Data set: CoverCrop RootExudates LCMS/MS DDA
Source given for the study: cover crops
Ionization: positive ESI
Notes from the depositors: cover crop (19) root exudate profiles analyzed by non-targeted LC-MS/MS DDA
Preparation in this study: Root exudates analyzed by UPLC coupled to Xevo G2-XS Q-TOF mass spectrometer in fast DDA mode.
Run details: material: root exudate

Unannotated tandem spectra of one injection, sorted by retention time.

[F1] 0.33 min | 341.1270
[162.0758, 100] | [144.0639, 48] | [126.0538, 42] | [162.0852, 38] | [96.0506, 31] | [126.0639, 20] | [72.0418, 12] | [98.0618, 9] | [306.1195, 8] | [127.0437, 8]

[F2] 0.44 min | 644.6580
[240.8675, 100] | [139.9162, 43] | [341.8279, 12] | [341.8129, 12] | [140.9246, 1] | [242.8737, 1] | [141.9253, 1]

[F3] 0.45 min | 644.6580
[240.8663, 100] | [139.9137, 40] | [341.8149, 29] | [293.0404, 2] | [391.0640, 2] | [380.8707, 2] | [581.8416, 1] | [139.8518, 1] | [626.2043, 1] | [261.9839, 1]

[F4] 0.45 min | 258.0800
[104.1068, 100] | [125.0013, 66] | [86.0964, 16] | [184.0773, 12] | [166.0599, 11] | [184.0693, 10] | [98.9831, 7] | [105.1079, 6] | [98.9897, 6] | [184.0889, 5]

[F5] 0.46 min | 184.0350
[104.1064, 100] | [81.0459, 31] | [60.0815, 25] | [138.0550, 23] | [97.0994, 18] | [71.0724, 15] | [125.0777, 14] | [122.0626, 12] | [109.0506, 9] | [106.0567, 8]

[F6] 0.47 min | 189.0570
[102.0559, 100] | [56.0490, 19] | [74.0597, 12] | [56.0537, 9] | [85.0738, 9] | [130.0761, 8] | [103.0574, 6] | [144.0471, 6] | [83.0620, 3] | [143.0675, 3]

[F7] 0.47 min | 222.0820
[135.0448, 100] | [91.0545, 73] | [118.0428, 49] | [107.0500, 48] | [119.0496, 40] | [90.0482, 9] | [163.0403, 6] | [136.0508, 4] | [120.0535, 3] | [58.0645, 3]

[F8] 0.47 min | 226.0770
[107.0493, 100] | [147.0431, 40] | [60.0425, 23] | [84.0818, 23] | [60.0485, 11] | [122.0142, 8] | [121.0696, 7] | [108.0500, 7] | [134.0624, 7] | [117.0727, 7]

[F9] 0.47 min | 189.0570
[102.0559, 100] | [56.0501, 46] | [74.0614, 21] | [130.0707, 12] | [144.0494, 10] | [85.0782, 10] | [144.0405, 5] | [116.0498, 5] | [88.0402, 3] | [103.0602, 3]

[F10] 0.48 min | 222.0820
[135.0445, 100] | [91.0545, 70] | [118.0423, 66] | [107.0505, 57] | [119.0480, 40] | [90.0465, 13] | [89.0395, 5] | [77.0396, 5] | [58.0656, 4] | [163.0393, 4]

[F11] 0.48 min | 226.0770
[107.0509, 100] | [84.0804, 21] | [82.0703, 13] | [147.0486, 12] | [147.0410, 11] | [60.0451, 11] | [108.0543, 9] | [68.0560, 7] | [126.0726, 6] | [136.0844, 6]

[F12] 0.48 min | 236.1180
[177.0583, 100] | [146.0667, 96] | [146.0812, 81] | [128.0524, 70] | [133.0685, 52] | [131.0521, 46] | [112.0797, 45] | [102.0586, 43] | [138.0583, 42] | [191.1217, 41]

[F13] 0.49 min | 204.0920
[85.0292, 100] | [144.0693, 13] | [129.0773, 9] | [158.0611, 8] | [188.0719, 8] | [80.0492, 8] | [130.0494, 8] | [144.1029, 7] | [84.0475, 6] | [81.0352, 6]

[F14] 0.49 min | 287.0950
[186.0766, 100] | [186.0880, 25] | [130.0524, 24] | [142.0856, 10] | [211.1191, 8] | [114.0559, 8] | [187.0793, 8] | [140.0723, 7] | [112.0748, 5] | [142.0478, 4]

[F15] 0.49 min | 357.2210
[229.1561, 100] | [124.0793, 66] | [213.1999, 54] | [142.0841, 50] | [142.0927, 48] | [229.1666, 45] | [70.0672, 30] | [170.0847, 25] | [100.1113, 22] | [84.0853, 21]

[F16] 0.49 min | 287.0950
[186.0777, 100] | [130.0496, 20] | [187.0843, 11] | [173.1043, 10] | [181.0503, 8] | [128.0725, 8] | [71.0567, 6] | [142.0917, 6] | [86.0688, 6] | [128.1128, 6]

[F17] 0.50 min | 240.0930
[121.0649, 100] | [161.0610, 49] | [60.0437, 14] | [128.1056, 6] | [91.0574, 6] | [84.0834, 5] | [122.0669, 5] | [155.0499, 4] | [196.0941, 4] | [144.0582, 4]

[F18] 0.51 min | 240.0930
[121.0657, 100] | [161.0572, 22] | [161.0642, 15] | [60.0492, 8] | [60.0436, 7] | [122.0623, 7] | [159.0847, 5] | [90.0571, 4] | [84.0796, 4] | [135.0473, 4]

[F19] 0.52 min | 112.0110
[94.0300, 100] | [95.0309, 20] | [76.0187, 16] | [53.0032, 4] | [83.0654, 4] | [95.0235, 3] | [76.0267, 3] | [64.0177, 3] | [66.0329, 3] | [95.0065, 3]

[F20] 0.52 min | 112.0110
[94.0352, 100] | [94.0289, 54] | [95.0292, 40] | [76.0191, 36] | [66.0340, 10] | [53.0017, 8] | [101.8573, 7] | [87.0202, 6] | [70.0457, 6] | [77.0253, 6]

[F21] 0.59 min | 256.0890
[124.0397, 100] | [71.0153, 18] | [137.0568, 16] | [111.1040, 13] | [177.0593, 10] | [106.0866, 8] | [127.0286, 8] | [85.0315, 7] | [127.0926, 7] | [80.0508, 7]

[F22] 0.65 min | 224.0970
[93.0703, 100] | [91.0548, 65] | [79.0583, 58] | [77.0386, 18] | [118.9165, 11] | [121.0667, 10] | [121.0597, 10] | [165.0550, 9] | [92.0575, 9] | [179.0855, 9]

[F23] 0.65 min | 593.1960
[448.1715, 100] | [447.1585, 93] | [464.9905, 46] | [229.0720, 30] | [244.0781, 26] | [366.2954, 25] | [447.1776, 25] | [145.0334, 24]

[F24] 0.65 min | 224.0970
[91.0551, 100] | [93.0754, 77] | [93.0693, 70] | [77.0387, 42] | [79.0546, 29] | [121.0662, 25] | [165.0560, 17] | [121.0257, 12] | [119.0452, 9] | [79.0605, 8]

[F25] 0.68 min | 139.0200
[94.0312, 100] | [93.0470, 76] | [121.0459, 15] | [93.0390, 14] | [121.0375, 12] | [84.9591, 6] | [122.0281, 6] | [80.0106, 4] | [67.0370, 4] | [76.0242, 4]

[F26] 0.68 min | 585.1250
[310.1165, 100] | [138.0490, 77] | [161.0901, 77] | [395.9440, 65] | [147.1139, 58]

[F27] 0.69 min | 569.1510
[138.0596, 100] | [162.0227, 58] | [126.0575, 43] | [419.1165, 42] | [534.2204, 40] | [533.2189, 38] | [140.0915, 34] | [293.9707, 34] | [302.0294, 32] | [433.0386, 31]

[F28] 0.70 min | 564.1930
[229.0728, 100] | [133.0491, 48] | [115.0412, 47] | [97.0304, 40] | [211.0584, 37] | [187.0621, 30] | [266.0981, 30] | [507.0999, 25] | [97.0239, 23] | [73.0293, 20]

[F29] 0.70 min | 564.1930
[211.0644, 100] | [97.0303, 69] | [229.0739, 66] | [187.0646, 51] | [115.0375, 30] | [211.0539, 29] | [187.0583, 27] | [265.0874, 26] | [169.0588, 13] | [133.0585, 12]

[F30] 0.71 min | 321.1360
[176.0893, 100] | [158.0783, 79] | [158.0874, 34] | [176.0983, 28] | [111.0466, 24] | [94.0698, 18] | [262.8688, 18] | [86.0647, 17] | [267.1439, 13] | [164.0770, 11]

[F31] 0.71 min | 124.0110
[80.0511, 100] | [78.0343, 89] | [78.0404, 52] | [122.1063, 18] | [109.0580, 13] | [79.0571, 10] | [66.0348, 4] | [51.0242, 4] | [79.0426, 4] | [95.0303, 4]

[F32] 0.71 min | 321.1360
[158.0814, 100] | [176.0893, 35] | [140.0741, 16] | [176.1030, 15] | [86.0612, 14] | [126.0706, 14] | [132.0555, 14] | [304.1512, 13] | [122.8856, 12] | [94.0709, 11]

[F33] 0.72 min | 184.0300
[148.0425, 100] | [148.0342, 33] | [84.9624, 30] | [101.9491, 14] | [120.0469, 14] | [130.0304, 13] | [122.0643, 12] | [138.0518, 12] | [149.0336, 11] | [166.0508, 11]

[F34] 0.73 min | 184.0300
[148.0373, 100] | [148.0459, 43] | [84.9585, 15] | [149.0542, 15] | [84.9668, 11] | [104.0467, 8] | [166.0531, 8] | [149.0358, 8] | [114.0726, 7] | [121.0097, 7]

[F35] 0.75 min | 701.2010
[415.0796, 100] | [576.0956, 63] | [520.7891, 61] | [641.2000, 58] | [516.8345, 53] | [179.0518, 50] | [538.5027, 50]

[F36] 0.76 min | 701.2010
[701.2075, 100] | [551.1680, 5] | [484.9439, 3] | [347.0983, 3] | [684.0189, 3] | [586.9896, 3]

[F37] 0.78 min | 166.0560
[121.0948, 100] | [120.0807, 80] | [121.0866, 79] | [149.0524, 70] | [135.0295, 46] | [149.0429, 45] | [84.9613, 43] | [148.0398, 40] | [107.0724, 20] | [121.0628, 17]

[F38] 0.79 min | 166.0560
[121.0906, 100] | [121.0844, 27] | [148.0398, 24] | [135.0297, 18] | [120.0786, 17] | [149.0502, 17] | [84.9645, 11] | [110.0355, 9] | [122.0946, 9] | [77.0366, 7]

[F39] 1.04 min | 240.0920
[121.0667, 100] | [161.0594, 39] | [196.0969, 33] | [128.1107, 20] | [84.0809, 19] | [128.1015, 9] | [122.0666, 8] | [60.0436, 8] | [144.1035, 7] | [60.0487, 6]

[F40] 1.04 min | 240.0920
[121.0667, 100] | [161.0607, 44] | [196.0964, 27] | [60.0476, 15] | [60.0434, 9] | [128.1081, 9] | [144.0999, 7] | [84.0816, 7] | [122.0755, 7] | [193.1021, 5]

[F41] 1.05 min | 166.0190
[84.9605, 100] | [148.0395, 97] | [149.0468, 32] | [121.0734, 17] | [120.0784, 15] | [109.0537, 14] | [92.0517, 14] | [92.0465, 11] | [138.0517, 10] | [148.0716, 10]

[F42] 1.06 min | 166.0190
[148.0397, 100] | [122.0285, 39] | [84.9598, 36] | [148.0484, 23] | [79.0615, 12] | [93.0588, 11] | [149.0422, 8] | [105.0600, 6] | [130.0310, 6] | [80.0471, 6]

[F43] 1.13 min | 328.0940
[166.0724, 100] | [149.0443, 26] | [167.0811, 17] | [324.8072, 12] | [85.0799, 9] | [230.9606, 8] | [250.9157, 7] | [212.8725, 7] | [156.9032, 6] | [135.0337, 6]

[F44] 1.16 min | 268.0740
[136.0626, 100] | [137.0637, 17] | [137.0736, 12] | [204.0291, 5] | [250.9967, 4] | [174.0466, 4] | [159.9863, 4] | [95.0566, 4] | [119.0406, 4] | [185.1397, 4]

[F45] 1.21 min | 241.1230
[196.0976, 100] | [98.0998, 31] | [126.0521, 21] | [58.0648, 15] | [128.1034, 15] | [148.0743, 13] | [144.0956, 12] | [114.0577, 12] | [144.1134, 12] | [96.0857, 10]

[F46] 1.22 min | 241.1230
[196.0980, 100] | [196.1073, 34] | [128.1107, 30] | [197.1025, 29] | [114.0547, 26] | [84.0806, 26] | [213.1633, 22] | [170.0822, 19] | [148.0834, 17] | [168.0995, 16]

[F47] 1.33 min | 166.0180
[148.0397, 100] | [84.9630, 29] | [84.9579, 24] | [120.0819, 16] | [94.0630, 12] | [120.0525, 12] | [109.0555, 10] | [108.0424, 8] | [96.0443, 8] | [91.0555, 7]

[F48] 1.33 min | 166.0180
[84.9632, 100] | [148.0387, 30] | [148.0493, 15] | [148.0268, 9] | [122.0277, 9] | [72.9433, 8] | [92.0518, 7] | [84.0239, 6] | [68.0531, 6] | [88.9536, 6]

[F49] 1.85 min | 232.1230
[214.1456, 100] | [83.0895, 27] | [72.0440, 20] | [132.0707, 16] | [132.0596, 15] | [215.1493, 13] | [187.0935, 12] | [189.0748, 11] | [132.0536, 10] | [86.0338, 8]

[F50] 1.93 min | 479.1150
[185.9038, 100] | [377.0711, 80] | [204.8983, 64] | [173.0922, 56] | [162.0812, 48] | [416.0313, 43] | [301.0989, 41] | [190.9225, 36] | [260.2343, 36] | [298.0778, 36]

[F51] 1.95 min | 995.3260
[859.5349, 100] | [945.1002, 62] | [872.1097, 42] | [801.1577, 40] | [923.4875, 37] | [861.7980, 35] | [797.4399, 33] | [987.2623, 33] | [135.1719, 30] | [833.1673, 30]

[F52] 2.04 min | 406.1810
[244.1534, 100] | [244.1642, 42] | [245.1562, 17] | [162.0735, 15] | [203.1090, 6] | [145.0464, 6] | [132.0668, 4] | [388.2233, 4] | [162.0838, 3] | [274.1118, 3]

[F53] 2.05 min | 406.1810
[244.1571, 100] | [245.1594, 13] | [162.0763, 10] | [114.1301, 6] | [142.1334, 4] | [226.1426, 3] | [132.0395, 2] | [316.1164, 2] | [166.1269, 2] | [248.0819, 2]

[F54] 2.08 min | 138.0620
[94.0662, 100] | [77.0404, 50] | [108.0784, 47] | [95.0779, 44] | [123.0659, 40] | [110.0924, 38] | [104.0608, 36] | [79.9512, 35] | [56.9657, 31] | [93.0750, 31]

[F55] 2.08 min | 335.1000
[198.0907, 100] | [224.9082, 86] | [129.0599, 77] | [174.0648, 72] | [173.0723, 70] | [254.0499, 70] | [112.1202, 56] | [102.0521, 42] | [173.0820, 39] | [193.0000, 39]

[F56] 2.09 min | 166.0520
[84.9600, 100] | [84.9693, 15] | [132.0815, 11] | [149.0255, 10] | [110.0473, 10] | [147.0191, 9] | [116.0710, 9] | [77.0393, 8] | [109.0756, 7] | [92.0564, 6]

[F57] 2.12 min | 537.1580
[389.8785, 100] | [308.1269, 98] | [465.2209, 78] | [430.0509, 57] | [217.0698, 50] | [294.1167, 50] | [347.0904, 48] | [187.0474, 46] | [419.1252, 46] | [315.0988, 43]

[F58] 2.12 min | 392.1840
[279.0951, 100] | [114.1283, 86] | [83.0844, 13] | [233.9644, 12] | [159.0372, 9] | [148.0171, 8] | [173.0401, 7] | [266.1472, 7] | [185.0565, 6] | [275.0698, 6]

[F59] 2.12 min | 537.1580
[537.1636, 100] | [235.1160, 22] | [232.1580, 14] | [346.9410, 14] | [351.3908, 13] | [249.0937, 12] | [281.0521, 11] | [224.0453, 10] | [336.0436, 10] | [473.2103, 10]

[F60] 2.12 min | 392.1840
[279.0955, 100] | [114.1262, 37] | [114.1334, 30] | [100.1169, 15] | [147.1196, 15] | [241.0850, 12] | [154.1100, 10] | [255.1224, 10] | [269.1108, 9] | [175.0395, 8]
